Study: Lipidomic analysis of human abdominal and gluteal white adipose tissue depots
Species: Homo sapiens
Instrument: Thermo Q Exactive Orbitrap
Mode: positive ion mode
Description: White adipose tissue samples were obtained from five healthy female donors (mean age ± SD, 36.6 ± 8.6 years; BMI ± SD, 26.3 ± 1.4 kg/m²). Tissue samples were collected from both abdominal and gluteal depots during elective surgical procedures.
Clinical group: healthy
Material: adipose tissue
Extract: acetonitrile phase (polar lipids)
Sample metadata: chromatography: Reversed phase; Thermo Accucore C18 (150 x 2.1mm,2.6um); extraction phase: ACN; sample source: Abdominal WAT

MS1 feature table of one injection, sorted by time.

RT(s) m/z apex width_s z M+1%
1918 310.237 5.2e4 27 - -
1920 600.469 1.8e5 1039 1 36
1920 709.826 1.8e5 247 - -
1920 336.311 1.1e5 1268 - -
1920 271.116 7.1e4 130 - -
1920 303.290 6.6e4 21 - -
1920 283.153 6.4e4 85 - -
1920 684.491 6.3e4 53 - -
1923 496.422 2.8e5 1311 - -
1923 752.792 1.6e5 223 - -
1923 325.200 7.5e4 77 - -
1923 876.738 6.8e4 140 - -
1923 701.256 6.3e4 74 - -
1923 301.180 6.1e4 32 - -
1923 325.238 5.7e4 56 - -
1928 425.216 3.2e5 1210 1 23
1928 489.877 1.0e5 289 - -
1928 913.788 9.9e4 207 - -
1928 810.752 7.5e4 385 - -
1931 546.833 3.9e5 486 - -
1931 469.330 2.6e5 646 - -
1931 616.817 2.3e5 286 - -
1931 659.289 1.8e5 321 - -
1931 571.462 1.2e5 868 - -
1931 299.147 7.8e4 416 - -
1931 352.247 7.3e4 85 - -
1931 504.321 6.2e4 66 - -
1931 341.094 6.1e4 16 - -
1934 505.864 2.6e5 1053 - -
1934 385.155 1.9e5 654 - -
1934 450.897 1.0e5 249 - -
1934 502.412 7.4e4 59 - -
1934 675.415 6.6e4 24 - -
1934 282.280 6.5e4 48 - -
1934 537.167 6.4e4 19 - -
1934 383.316 5.6e4 27 - -
1934 614.903 5.5e4 40 - -
1936 818.783 1.8e5 225 - -
1936 488.957 1.6e5 257 - -
1936 888.767 1.3e5 199 - -
